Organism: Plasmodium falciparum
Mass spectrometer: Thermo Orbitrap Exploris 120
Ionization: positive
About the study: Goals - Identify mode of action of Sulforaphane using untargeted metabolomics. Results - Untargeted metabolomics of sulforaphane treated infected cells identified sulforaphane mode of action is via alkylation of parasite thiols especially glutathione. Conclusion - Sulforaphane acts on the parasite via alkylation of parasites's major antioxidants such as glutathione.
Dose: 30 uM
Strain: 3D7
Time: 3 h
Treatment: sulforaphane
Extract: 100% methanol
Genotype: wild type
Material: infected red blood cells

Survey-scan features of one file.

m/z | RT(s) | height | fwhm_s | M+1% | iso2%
441.202 | 614 | 3.7e6 | 12 | 17 | 7
73.791 | 616 | 3.4e6 | 5 | - | -
230.114 | 618 | 2.0e7 | 14 | 9 | -
123.055 | 619 | 6.0e6 | 5 | - | -
559.158 | 619 | 3.9e6 | 13 | 16 | -
73.791 | 620 | 5.2e6 | 4 | - | -
348.070 | 621 | 9.2e6 | 14 | 10 | -
332.562 | 623 | 2.9e7 | 16 | 23 | -
664.117 | 624 | 1.2e8 | 16 | 24 | 6
73.791 | 624 | 5.9e6 | 10 | - | -
542.069 | 624 | 4.5e6 | 16 | 16 | 4
123.055 | 625 | 1.0e7 | 22 | - | -
198.124 | 625 | 6.1e6 | 15 | 11 | -
436.746 | 625 | 4.9e6 | 19 | 11 | -
212.095 | 629 | 1.7e8 | 40 | - | -
214.091 | 629 | 7.1e6 | 35 | - | -
184.073 | 629 | 4.7e6 | 21 | 9 | -
75.502 | 629 | 3.4e6 | 29 | - | -
490.251 | 629 | 3.3e6 | 14 | 24 | -
170.058 | 631 | 3.7e6 | 11 | - | -
473.120 | 635 | 2.5e7 | 12 | 14 | 3
498.402 | 636 | 3.6e6 | 111 | 26 | -
258.110 | 641 | 1.3e8 | 14 | 8 | 1
340.761 | 642 | 4.4e7 | 112 | - | -
665.101 | 642 | 3.7e6 | 12 | 23 | 7
701.494 | 644 | 4.0e6 | 31 | - | -
234.077 | 644 | 3.5e6 | 20 | 7 | -
90.091 | 646 | 4.0e6 | 64 | - | -
104.071 | 647 | 3.2e6 | 22 | 5 | -
251.070 | 650 | 1.1e7 | 12 | 8 | 4
308.091 | 653 | 1.5e8 | 12 | 11 | 4
215.618 | 653 | 7.7e6 | 12 | 21 | -
519.179 | 653 | 7.7e6 | 12 | 17 | 9
430.230 | 653 | 4.8e6 | 11 | 23 | -
330.073 | 653 | 4.4e6 | 14 | 11 | -
616.177 | 653 | 3.8e6 | 27 | - | -
117.139 | 653 | 3.1e6 | 10 | - | -
404.214 | 655 | 9.2e6 | 10 | 17 | 3
615.175 | 655 | 5.7e6 | 10 | - | -
75.502 | 655 | 3.2e6 | 19 | - | -
117.139 | 656 | 3.0e6 | 5 | - | -
132.066 | 657 | 3.0e7 | 9 | 5 | -
132.077 | 659 | 3.1e7 | 4 | - | -
491.157 | 659 | 6.2e6 | 8 | 18 | 4
184.068 | 660 | 5.0e6 | 3 | - | -
132.077 | 663 | 1.7e8 | 6 | - | -
184.066 | 663 | 4.3e6 | 7 | - | -
75.502 | 664 | 3.2e6 | 16 | - | -
184.060 | 665 | 3.2e6 | 6 | - | -
184.085 | 665 | 3.1e6 | 5 | - | -
184.067 | 665 | 8.9e6 | 9 | - | -
184.078 | 666 | 1.1e7 | 22 | 4 | -
133.080 | 666 | 8.5e6 | 4 | 3 | -
120.065 | 666 | 6.9e6 | 14 | - | -
132.066 | 666 | 6.7e6 | 5 | - | -
184.077 | 668 | 8.4e6 | 23 | 6 | -
550.206 | 668 | 8.3e6 | 11 | 16 | 4
249.108 | 669 | 9.9e6 | 12 | 12 | -
132.077 | 670 | 2.4e8 | 8 | 0 | -
185.071 | 670 | 4.8e6 | 21 | - | -
184.073 | 671 | 1.5e9 | 21 | 6 | 1
367.139 | 671 | 2.3e8 | 16 | 11 | 2
315.143 | 671 | 2.3e7 | 11 | 9 | -
133.080 | 671 | 9.9e6 | 6 | 11 | -
202.078 | 671 | 7.5e6 | 24 | 12 | -
212.095 | 672 | 3.4e7 | 7 | - | -
184.068 | 673 | 1.2e7 | 15 | - | -
427.106 | 673 | 5.4e6 | 17 | 13 | -
343.165 | 673 | 3.9e6 | 12 | - | -
132.077 | 675 | 1.5e8 | 6 | - | -
156.077 | 675 | 1.1e7 | 5 | - | -
395.161 | 675 | 1.5e7 | 22 | 14 | -
471.159 | 675 | 4.3e6 | 13 | 20 | -
86.096 | 675 | 3.5e6 | 21 | - | -
84.044 | 676 | 4.8e6 | 5 | - | -
148.060 | 679 | 1.1e8 | 10 | 5 | 1
262.051 | 679 | 3.4e7 | 12 | 4 | 3
130.050 | 679 | 3.1e7 | 4 | - | -
214.084 | 679 | 1.1e7 | 11 | 6 | -
244.166 | 679 | 6.3e6 | 14 | 11 | -
413.162 | 679 | 5.1e6 | 12 | 15 | 4
90.055 | 679 | 4.6e6 | 14 | 4 | -
453.149 | 679 | 3.4e6 | 12 | 12 | 8
75.502 | 679 | 3.3e6 | 7 | - | -
212.095 | 680 | 7.5e7 | 15 | 7 | -
156.077 | 680 | 2.0e7 | 5 | 6 | -
489.115 | 680 | 1.4e7 | 11 | 16 | 3
102.055 | 680 | 4.9e6 | 11 | - | -
428.037 | 680 | 3.2e6 | 13 | - | -
156.077 | 683 | 1.9e7 | 13 | 6 | -
336.048 | 684 | 7.4e6 | 12 | 12 | 6
186.106 | 684 | 4.2e6 | 7 | 12 | -
101.071 | 685 | 2.9e6 | 6 | 7 | -
130.050 | 685 | 7.6e7 | 9 | 5 | 1
230.096 | 685 | 6.5e7 | 9 | - | -
288.093 | 685 | 4.1e7 | 34 | - | -
84.044 | 685 | 1.5e7 | 16 | - | -
214.091 | 685 | 3.2e6 | 47 | - | -
147.076 | 686 | 2.7e8 | 8 | 0 | -
148.080 | 686 | 1.5e7 | 15 | 3 | -
434.162 | 686 | 3.1e6 | 15 | 12 | 7
358.164 | 686 | 2.9e6 | 15 | 15 | -
101.071 | 688 | 3.1e6 | 4 | - | -
147.076 | 690 | 2.6e8 | 6 | - | -
130.050 | 690 | 7.0e7 | 9 | - | -
428.179 | 691 | 3.5e6 | 15 | 17 | -
245.113 | 692 | 4.8e7 | 13 | 11 | -
134.045 | 693 | 7.5e6 | 6 | 5 | -
227.175 | 694 | 3.9e7 | 24 | - | -
456.201 | 694 | 4.5e6 | 15 | 23 | 6
75.502 | 694 | 3.3e6 | 24 | - | -
289.097 | 694 | 2.9e6 | 34 | - | -
134.045 | 695 | 7.6e6 | 5 | 5 | -
133.061 | 695 | 3.3e6 | 4 | - | -
212.095 | 696 | 7.4e7 | 10 | - | -
156.077 | 698 | 1.5e7 | 13 | - | -
485.199 | 699 | 7.6e6 | 15 | 22 | 3
104.071 | 701 | 1.6e7 | 8 | - | -
133.061 | 701 | 1.1e7 | 12 | 5 | -
87.044 | 701 | 3.0e6 | 10 | - | -
518.184 | 704 | 3.5e6 | 12 | 19 | 7
231.098 | 706 | 1.2e8 | 13 | 10 | 1
442.186 | 706 | 1.0e7 | 14 | 18 | -
227.175 | 711 | 5.0e7 | 54 | - | -
498.402 | 711 | 3.4e6 | 29 | 28 | -
340.259 | 714 | 1.0e8 | 47 | 42 | -
212.095 | 714 | 5.0e7 | 24 | - | -
284.172 | 714 | 6.8e6 | 15 | 14 | -
142.026 | 714 | 5.2e6 | 8 | - | -
90.091 | 714 | 4.5e6 | 49 | - | -
176.103 | 714 | 3.8e6 | 4 | - | -
234.077 | 715 | 7.7e6 | 10 | - | -
176.103 | 717 | 7.8e6 | 5 | - | -
399.145 | 718 | 2.5e7 | 12 | 16 | 2
234.077 | 718 | 9.0e6 | 6 | 7 | 4
198.085 | 718 | 3.0e6 | 8 | 7 | -
176.103 | 724 | 9.2e6 | 8 | 6 | -
251.629 | 724 | 6.0e6 | 12 | 23 | -
106.050 | 726 | 3.8e6 | 12 | - | -
262.907 | 736 | 4.0e6 | 15 | - | -
142.948 | 736 | 3.3e6 | 11 | - | -
234.077 | 738 | 4.1e6 | 26 | - | -
701.494 | 742 | 2.7e7 | 99 | 38 | 9
128.953 | 744 | 1.1e7 | 5 | - | -
128.953 | 748 | 2.3e7 | 6 | - | -
128.953 | 764 | 4.6e7 | 6 | - | -
380.875 | 767 | 7.1e6 | 33 | - | -
168.946 | 770 | 1.7e7 | 39 | 1 | -
318.900 | 770 | 6.0e6 | 37 | - | -
128.953 | 771 | 5.2e7 | 11 | - | -
234.918 | 771 | 3.5e7 | 38 | - | -
340.882 | 772 | 1.3e7 | 36 | 3 | 2
274.910 | 773 | 2.6e7 | 37 | 2 | -
446.846 | 773 | 5.3e6 | 33 | - | -
424.865 | 773 | 4.1e6 | 33 | - | -
242.642 | 775 | 4.9e6 | 16 | 26 | -
402.883 | 775 | 4.1e6 | 36 | - | -
475.325 | 790 | 6.2e7 | 81 | 26 | 3
249.157 | 790 | 7.1e6 | 69 | 12 | -
409.231 | 790 | 3.9e6 | 81 | 17 | 3
362.242 | 801 | 3.0e6 | 81 | 9 | -
351.251 | 808 | 2.5e7 | 42 | 42 | -
453.344 | 826 | 1.1e8 | 114 | - | -
455.350 | 826 | 4.0e6 | 104 | 11 | -
227.175 | 827 | 5.0e7 | 42 | 13 | -
212.095 | 827 | 1.8e7 | 28 | - | -
401.265 | 827 | 3.7e6 | 73 | 23 | 4
90.091 | 832 | 7.1e6 | 69 | - | -
470.370 | 832 | 4.6e6 | 122 | - | -
714.643 | 836 | 4.0e6 | 19 | - | -
714.559 | 839 | 3.2e6 | 18 | 82 | -
227.175 | 840 | 4.8e7 | 86 | - | -
212.095 | 840 | 2.3e7 | 14 | - | -
340.259 | 841 | 1.3e8 | 56 | 43 | -
679.512 | 841 | 5.5e7 | 94 | 42 | 8
454.347 | 841 | 2.9e7 | 114 | - | -
387.249 | 841 | 2.0e7 | 256 | 21 | 3
373.233 | 841 | 1.1e7 | 50 | - | -
206.152 | 841 | 6.8e6 | 17 | 23 | -
714.726 | 841 | 5.2e6 | 16 | - | -
498.402 | 841 | 3.9e6 | 35 | 26 | -
714.810 | 841 | 3.9e6 | 17 | - | -
212.095 | 846 | 2.0e7 | 24 | - | -
453.845 | 847 | 4.0e6 | 51 | 8 | -
166.089 | 854 | 3.3e6 | 54 | - | -
106.086 | 854 | 3.1e6 | 9 | - | -
131.118 | 856 | 2.8e7 | 4 | 5 | -
176.875 | 859 | 5.6e6 | 9 | - | -
94.930 | 859 | 4.3e6 | 6 | - | -
359.238 | 860 | 4.5e6 | 39 | 40 | -
131.118 | 862 | 3.6e7 | 12 | 6 | -
106.086 | 862 | 4.3e6 | 9 | - | -
176.875 | 864 | 8.9e6 | 5 | - | -
94.930 | 866 | 8.4e6 | 6 | - | -
106.086 | 866 | 4.2e6 | 5 | - | -
491.300 | 867 | 2.5e7 | 29 | 25 | 6
717.468 | 867 | 2.1e7 | 33 | 38 | 9
176.875 | 869 | 1.1e7 | 11 | 1 | 22
265.131 | 869 | 4.5e6 | 27 | - | -
425.205 | 869 | 3.2e6 | 29 | 20 | -
166.089 | 870 | 3.4e6 | 8 | - | -
94.930 | 871 | 9.3e6 | 6 | - | -
94.930 | 874 | 8.6e6 | 5 | - | -
166.089 | 876 | 3.5e6 | 8 | - | -
369.250 | 882 | 7.5e6 | 11 | 19 | 2
357.250 | 885 | 3.1e7 | 11 | 18 | -
179.128 | 885 | 9.9e6 | 11 | 18 | -
118.086 | 888 | 3.0e6 | 9 | - | -
90.091 | 894 | 5.7e6 | 8 | - | -
212.095 | 897 | 1.8e7 | 30 | - | -
104.107 | 897 | 1.1e7 | 4 | - | -
250.051 | 897 | 5.8e6 | 60 | 9 | 6
104.107 | 899 | 2.9e7 | 3 | - | -
166.089 | 899 | 5.1e6 | 33 | 6 | -
104.107 | 904 | 9.4e7 | 3 | - | -
203.150 | 904 | 9.1e6 | 10 | 8 | -
104.107 | 906 | 1.4e8 | 6 | 5 | -
189.160 | 906 | 7.0e7 | 10 | 9 | -
90.091 | 906 | 5.2e6 | 8 | - | -
498.402 | 907 | 4.4e6 | 49 | - | -
74.096 | 907 | 3.0e6 | 9 | - | -
104.107 | 911 | 1.5e8 | 9 | 5 | -
212.095 | 911 | 2.5e7 | 14 | - | -
246.181 | 914 | 7.4e6 | 9 | 12 | -
212.095 | 916 | 2.7e7 | 5 | - | -
90.091 | 916 | 5.3e6 | 19 | - | -
166.089 | 916 | 4.8e6 | 7 | - | -
74.096 | 917 | 3.0e6 | 9 | - | -
227.175 | 919 | 2.9e7 | 29 | - | -
133.097 | 920 | 5.9e6 | 3 | 5 | -
133.097 | 921 | 6.4e6 | 7 | 5 | -
166.089 | 923 | 4.1e6 | 7 | - | -
212.095 | 924 | 3.4e7 | 23 | - | -
74.096 | 924 | 3.2e6 | 6 | - | -
257.933 | 926 | 5.5e6 | 9 | - | -
104.107 | 926 | 4.9e6 | 6 | - | -
74.096 | 927 | 2.9e6 | 15 | - | -
90.091 | 930 | 3.9e6 | 15 | - | -
265.112 | 940 | 5.2e6 | 49 | - | -
212.095 | 945 | 2.8e7 | 7 | - | -
147.113 | 947 | 2.6e7 | 11 | 6 | -
130.086 | 947 | 3.3e6 | 11 | 6 | -
358.201 | 948 | 6.2e6 | 11 | 13 | 4
74.096 | 949 | 2.9e6 | 4 | - | -
74.096 | 955 | 3.7e6 | 6 | - | -
90.091 | 958 | 3.9e6 | 17 | - | -
227.175 | 961 | 1.9e7 | 23 | - | -
74.096 | 961 | 4.3e6 | 11 | - | -
212.095 | 968 | 3.3e7 | 23 | - | -
90.091 | 970 | 3.9e6 | 6 | - | -
90.091 | 976 | 4.0e6 | 7 | - | -
227.175 | 979 | 1.9e7 | 16 | - | -
74.096 | 982 | 4.2e6 | 12 | 5 | -
227.175 | 987 | 1.8e7 | 17 | - | -
74.096 | 992 | 4.1e6 | 9 | - | -
176.122 | 993 | 4.2e6 | 6 | - | -
74.096 | 996 | 4.2e6 | 6 | - | -
214.091 | 998 | 3.4e6 | 31 | - | -
175.119 | 999 | 9.9e7 | 18 | 7 | -
386.207 | 999 | 1.3e7 | 20 | - | -
90.091 | 1000 | 5.8e6 | 18 | - | -
74.096 | 1002 | 4.3e6 | 7 | - | -
176.122 | 1003 | 6.6e6 | 5 | - | -
176.122 | 1007 | 4.8e6 | 10 | - | -
90.091 | 1008 | 6.5e6 | 16 | 5 | -
127.098 | 1008 | 6.3e6 | 4 | - | -
74.096 | 1008 | 4.0e6 | 9 | - | -
214.091 | 1008 | 3.6e6 | 12 | - | -
74.096 | 1019 | 4.0e6 | 6 | - | -
90.091 | 1020 | 5.4e6 | 6 | - | -
214.091 | 1021 | 3.9e6 | 8 | - | -
90.091 | 1028 | 4.7e6 | 17 | - | -
74.096 | 1031 | 4.7e6 | 14 | - | -
288.093 | 1032 | 1.0e7 | 116 | 7 | -
214.091 | 1033 | 4.6e6 | 16 | - | -
214.091 | 1042 | 4.8e6 | 20 | - | -
90.091 | 1046 | 4.5e6 | 29 | - | -
74.096 | 1046 | 3.6e6 | 6 | - | -
212.095 | 1056 | 1.1e8 | 82 | 7 | -
74.096 | 1056 | 3.7e6 | 9 | - | -
227.175 | 1057 | 2.8e7 | 23 | - | -
74.096 | 1062 | 3.3e6 | 8 | - | -
349.265 | 1066 | 4.9e6 | 12 | 39 | -
279.159 | 1067 | 4.8e6 | 7 | 14 | -
339.264 | 1067 | 4.3e6 | 7 | - | -
276.196 | 1068 | 1.9e7 | 11 | 16 | 2
75.502 | 1069 | 5.9e6 | 5 | - | -
272.233 | 1069 | 4.0e6 | 16 | 15 | -
393.311 | 1072 | 4.2e6 | 27 | - | -
341.764 | 1072 | 3.0e6 | 17 | - | -
498.402 | 1073 | 1.5e7 | 25 | 24 | 4
75.502 | 1073 | 1.4e7 | 4 | - | -
497.338 | 1073 | 4.1e6 | 14 | 36 | 6
75.613 | 1074 | 5.7e6 | 5 | - | -
227.175 | 1075 | 2.4e8 | 38 | 12 | -
340.260 | 1075 | 2.0e8 | 20 | 41 | -
75.502 | 1076 | 1.8e7 | 4 | - | -
724.570 | 1079 | 9.5e6 | 22 | 43 | -
475.326 | 1079 | 4.5e6 | 32 | - | -
75.502 | 1080 | 2.5e7 | 4 | - | -
462.349 | 1081 | 3.2e6 | 28 | 66 | -
75.502 | 1086 | 3.0e7 | 5 | - | -
679.473 | 1087 | 4.1e6 | 25 | - | -
401.265 | 1087 | 6.0e7 | 25 | - | -
453.845 | 1087 | 1.6e7 | 36 | - | -
627.433 | 1087 | 5.3e6 | 24 | - | -
453.343 | 1088 | 1.3e9 | 24 | 28 | 4
679.511 | 1088 | 7.1e8 | 25 | 42 | 9
470.370 | 1088 | 9.1e7 | 23 | 23 | 3
696.538 | 1088 | 3.2e7 | 24 | 39 | 10
75.613 | 1089 | 1.4e7 | 25 | - | -
402.268 | 1090 | 1.3e7 | 25 | - | -
453.370 | 1090 | 3.7e6 | 22 | - | -
202.078 | 1091 | 8.1e6 | 29 | - | -
453.360 | 1091 | 7.9e6 | 27 | 26 | -
680.499 | 1093 | 4.3e6 | 7 | - | -
75.502 | 1094 | 3.3e7 | 5 | - | -
453.316 | 1094 | 3.6e6 | 8 | 20 | -
682.521 | 1095 | 9.7e6 | 27 | - | -
679.550 | 1096 | 4.0e6 | 7 | - | -
702.498 | 1098 | 3.5e6 | 33 | 23 | -
237.911 | 1101 | 4.2e6 | 21 | - | -
146.980 | 1101 | 3.5e6 | 9 | - | -
326.844 | 1101 | 3.4e6 | 14 | 11 | -
701.494 | 1102 | 7.6e6 | 35 | - | -
233.915 | 1108 | 2.3e7 | 18 | - | -
235.913 | 1108 | 2.0e7 | 21 | 5 | -
144.982 | 1108 | 1.2e7 | 25 | 4 | 43
324.846 | 1108 | 7.5e6 | 14 | - | -
322.848 | 1108 | 5.5e6 | 14 | 7 | -
786.601 | 1108 | 4.1e6 | 41 | - | -
760.585 | 1108 | 1.7e7 | 39 | 46 | 11
788.617 | 1109 | 1.2e7 | 63 | 50 | -
813.685 | 1109 | 9.1e6 | 78 | - | -
814.688 | 1112 | 4.7e6 | 78 | - | -
144.982 | 1126 | 6.2e6 | 9 | - | -
144.982 | 1148 | 4.3e6 | 4 | - | -
75.502 | 1149 | 3.2e6 | 5 | - | -
144.982 | 1151 | 3.8e6 | 12 | - | -
75.502 | 1158 | 3.3e6 | 17 | - | -
144.982 | 1170 | 3.3e6 | 6 | - | -
81.045 | 1171 | 3.4e6 | 46 | - | -
75.502 | 1183 | 3.4e6 | 11 | - | -
75.502 | 1195 | 3.2e6 | 5 | - | -
75.502 | 1204 | 3.4e6 | 11 | - | -
81.045 | 1206 | 3.1e6 | 5 | - | -
81.045 | 1210 | 3.2e6 | 10 | - | -
75.502 | 1216 | 3.5e6 | 9 | - | -
75.502 | 1229 | 3.3e6 | 7 | - | -
75.502 | 1237 | 3.4e6 | 8 | - | -
75.502 | 1244 | 3.4e6 | 12 | - | -
81.045 | 1252 | 3.3e6 | 43 | - | -
